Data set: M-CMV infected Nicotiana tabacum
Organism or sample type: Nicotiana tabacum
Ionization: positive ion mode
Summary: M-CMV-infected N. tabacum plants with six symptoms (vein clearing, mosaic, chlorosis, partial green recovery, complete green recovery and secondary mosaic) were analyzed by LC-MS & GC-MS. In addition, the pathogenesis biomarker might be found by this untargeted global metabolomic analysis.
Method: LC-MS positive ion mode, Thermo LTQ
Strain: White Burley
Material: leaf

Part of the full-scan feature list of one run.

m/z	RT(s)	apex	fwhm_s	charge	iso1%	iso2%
294.2	117	1.8e4	4	-	-	-
284.2	117	1.7e4	6	-	-	-
221.1	117	1.6e4	4	-	-	-
250.2	118	3.4e4	2	-	-	-
296.0	118	2.8e4	10	-	-	-
162.2	118	2.1e4	4	-	-	-
449.4	118	1.8e4	2	-	-	-
224.0	118	1.7e4	4	-	-	-
659.6	118	7.5e4	3	1	42	-
237.2	118	2.5e4	3	-	-	-
374.2	118	1.7e4	2	-	-	-
219.2	119	5.9e4	2	-	-	-
138.0	119	3.1e4	5	-	-	-
246.2	119	2.4e4	2	-	-	-
232.1	119	1.7e4	3	-	-	-
194.2	119	3.9e4	5	-	-	-
428.1	119	2.6e4	2	1	30	-
309.1	119	2.4e4	2	-	-	-
512.1	119	1.8e4	4	-	-	-
454.1	119	1.4e4	2	-	-	-
153.7	120	7.4e4	3	-	-	-
105.1	120	6.1e4	3	-	-	-
290.1	120	1.4e4	4	-	-	-
182.1	120	4.9e4	6	-	-	-
242.3	120	3.4e4	3	-	-	-
228.1	121	2.2e4	6	-	-	-
462.3	121	1.9e4	2	-	-	-
408.1	121	1.8e4	4	-	-	-
643.6	121	1.4e4	2	-	-	-
323.0	121	1.5e4	3	-	-	-
353.2	122	3.6e4	2	1	24	-
286.3	122	1.9e4	10	-	-	-
232.1	122	1.8e4	2	-	-	-
310.2	122	1.5e4	2	-	-	-
415.3	122	1.4e4	2	-	-	-
414.1	122	1.8e4	4	-	-	-
226.2	122	1.6e4	2	-	-	-
178.1	122	7.4e4	5	-	-	-
217.2	122	2.5e4	4	-	-	-
82.4	122	1.5e4	1	-	-	-
536.2	122	1.4e4	4	-	-	-
203.1	123	5.8e4	3	-	-	-
155.1	123	1.4e4	20	-	-	-
320.2	123	2.7e4	2	-	-	-
188.1	124	5.5e4	2	-	-	-
449.4	124	3.5e4	3	1	22	11
268.2	124	3.0e4	2	-	-	-
248.2	124	2.7e4	2	-	-	-
179.2	124	2.0e4	8	-	-	-
295.2	124	1.9e4	6	-	-	-
306.2	124	3.3e4	2	-	-	-
233.2	124	3.3e4	2	-	-	-
189.1	124	3.2e4	2	-	-	-
465.5	124	3.0e4	5	1	44	-
100.0	124	1.5e4	6	-	-	-
165.0	125	2.9e4	15	-	-	-
659.6	125	2.4e4	2	1	37	-
175.1	125	1.9e4	2	-	-	-
399.7	125	1.6e4	5	-	-	-
303.3	125	1.4e4	3	-	-	-
218.1	125	6.5e4	2	-	-	-
140.1	125	2.4e4	2	-	-	-
242.2	125	7.1e4	2	-	-	-
346.2	125	4.2e4	2	1	30	-
341.1	125	4.0e4	2	-	-	-
403.1	125	1.8e4	2	-	-	-
319.3	126	6.0e4	2	-	-	-
409.4	126	3.3e4	4	1	34	-
261.2	126	3.0e4	2	-	-	-
92.1	126	2.7e4	39	-	-	-
238.2	126	2.0e4	2	-	-	-
310.1	126	1.8e4	3	-	-	-
342.1	126	1.7e4	2	-	-	-
440.9	126	1.5e4	5	-	-	-
691.5	126	1.4e4	2	1	28	15
355.4	126	1.4e4	2	-	-	-
483.5	126	2.5e4	2	-	-	-
162.1	127	4.1e4	5	-	-	-
385.2	128	4.6e4	2	-	-	-
384.3	128	1.5e4	3	-	-	-
684.5	128	1.5e4	2	1	48	-
296.0	128	6.6e4	2	-	-	-
214.2	128	3.4e4	3	-	-	-
384.7	128	2.9e4	4	-	-	-
389.4	128	1.8e4	3	-	-	-
332.2	128	5.2e4	2	1	32	19
236.0	128	2.6e4	8	-	-	-
298.1	128	1.6e4	3	-	-	-
337.3	128	1.5e4	2	-	-	-
359.1	129	5.8e4	1	1	23	-
212.1	129	4.3e4	2	-	-	-
364.3	129	3.7e4	2	1	28	-
465.5	129	3.5e4	2	1	39	-
235.1	129	3.1e4	3	-	-	-
342.1	129	2.5e4	2	-	-	-
257.1	129	2.5e4	3	-	-	-
358.3	129	1.7e4	2	-	-	-
336.1	129	1.6e4	3	-	-	-
229.0	129	6.9e4	2	-	-	-
230.1	129	3.4e4	6	-	-	-
228.2	129	2.4e4	2	-	-	-
167.0	129	2.4e4	38	-	-	-
295.2	129	2.3e4	3	-	-	-
139.1	129	1.6e4	32	-	-	-
82.3	129	1.5e4	3	-	-	-
247.2	130	2.5e4	2	-	-	-
386.3	130	1.6e4	2	-	-	-
475.4	131	3.3e4	2	1	35	-
253.2	131	3.5e4	2	-	-	-
252.1	132	3.6e4	2	-	-	-
387.4	132	2.8e4	2	-	-	-
281.2	132	1.6e4	8	-	-	-
177.1	133	2.0e4	3	-	-	-
85.1	134	3.0e4	15	-	-	-
351.5	134	2.1e4	4	-	-	-
526.6	134	1.8e4	3	-	-	-
395.3	134	1.5e4	5	-	-	-
296.8	134	1.4e4	3	-	-	-
303.4	134	5.1e4	2	-	-	-
599.6	134	4.8e4	2	1	34	11
301.2	134	4.1e4	2	-	-	-
483.2	134	3.6e4	2	1	18	28
158.2	134	3.5e4	2	-	-	-
292.3	134	2.5e4	3	-	-	-
330.1	134	2.3e4	2	-	-	-
119.0	134	2.1e4	15	-	-	-
384.2	134	1.9e4	3	-	-	-
264.1	134	1.8e4	3	-	-	-
254.3	134	1.7e4	2	-	-	-
216.2	134	1.7e4	15	-	-	-
390.4	134	1.5e4	3	-	-	-
125.0	134	1.4e4	15	-	-	-
307.2	134	7.3e4	2	1	30	-
105.8	134	7.3e4	23	-	-	-
146.1	134	6.2e4	2	-	-	-
438.3	134	6.1e4	2	-	-	-
328.2	134	4.1e4	2	1	32	-
246.2	134	3.3e4	2	-	-	-
147.1	134	3.2e4	39	-	-	-
361.4	134	3.0e4	3	-	-	-
305.3	134	2.6e4	3	-	-	-
322.1	134	1.8e4	2	-	-	-
244.1	134	1.7e4	2	-	-	-
80.2	134	1.6e4	6	-	-	-
255.2	134	1.4e4	6	-	-	-
439.2	135	6.2e4	2	-	-	-
515.1	135	5.5e4	3	1	27	-
295.1	135	2.7e4	3	-	-	-
192.2	135	2.0e4	3	-	-	-
245.2	135	1.6e4	2	-	-	-
362.4	135	1.6e4	2	-	-	-
370.2	135	5.2e4	2	-	-	-
518.1	135	2.8e4	4	-	-	-
554.2	135	2.7e4	2	1	30	-
223.0	135	2.0e4	3	-	-	-
517.2	135	1.6e4	2	-	-	-
496.3	135	1.4e4	5	-	-	-
487.8	136	7.0e4	3	1	29	-
890.3	136	4.2e4	1	-	-	-
515.3	136	3.6e4	4	1	41	-
440.3	136	3.0e4	4	-	-	-
682.3	136	2.7e4	2	1	41	-
371.2	136	2.5e4	2	-	-	-
372.1	136	2.5e4	2	-	-	-
495.6	136	2.0e4	7	-	-	-
331.0	136	1.9e4	5	-	-	-
684.4	136	1.7e4	2	-	-	-
283.0	136	1.5e4	2	-	-	-
487.2	136	6.0e4	5	-	-	-
488.1	136	3.8e4	2	-	-	-
231.2	136	2.7e4	3	-	-	-
521.2	136	1.9e4	2	1	35	-
208.1	136	4.2e4	2	-	-	-
339.9	136	2.8e4	2	-	-	-
396.2	136	1.4e4	3	-	-	-
294.2	137	3.2e4	5	-	-	-
305.2	137	3.0e4	3	-	-	-
380.2	137	2.1e4	2	-	-	-
385.3	137	1.7e4	2	-	-	-
367.2	137	1.6e4	5	-	-	-
228.2	137	1.5e4	6	-	-	-
482.8	137	1.5e4	2	-	-	-
412.5	137	1.4e4	1	-	-	-
409.1	137	5.8e4	2	-	-	-
227.2	137	4.7e4	2	-	-	-
276.2	137	2.7e4	2	-	-	-
101.0	137	2.1e4	22	-	-	-
134.0	137	1.8e4	16	-	-	-
335.9	137	1.5e4	2	-	-	-
289.2	137	1.4e4	5	-	-	-
218.2	138	2.6e4	3	-	-	-
293.1	138	2.5e4	2	-	-	-
339.2	138	1.6e4	2	-	-	-
494.5	138	1.5e4	3	-	-	-
298.1	138	7.5e4	3	-	-	-
502.7	138	5.7e4	7	-	-	-
284.1	138	2.7e4	3	-	-	-
342.2	138	1.9e4	2	-	-	-
338.2	138	3.5e4	2	-	-	-
261.2	138	1.7e4	2	-	-	-
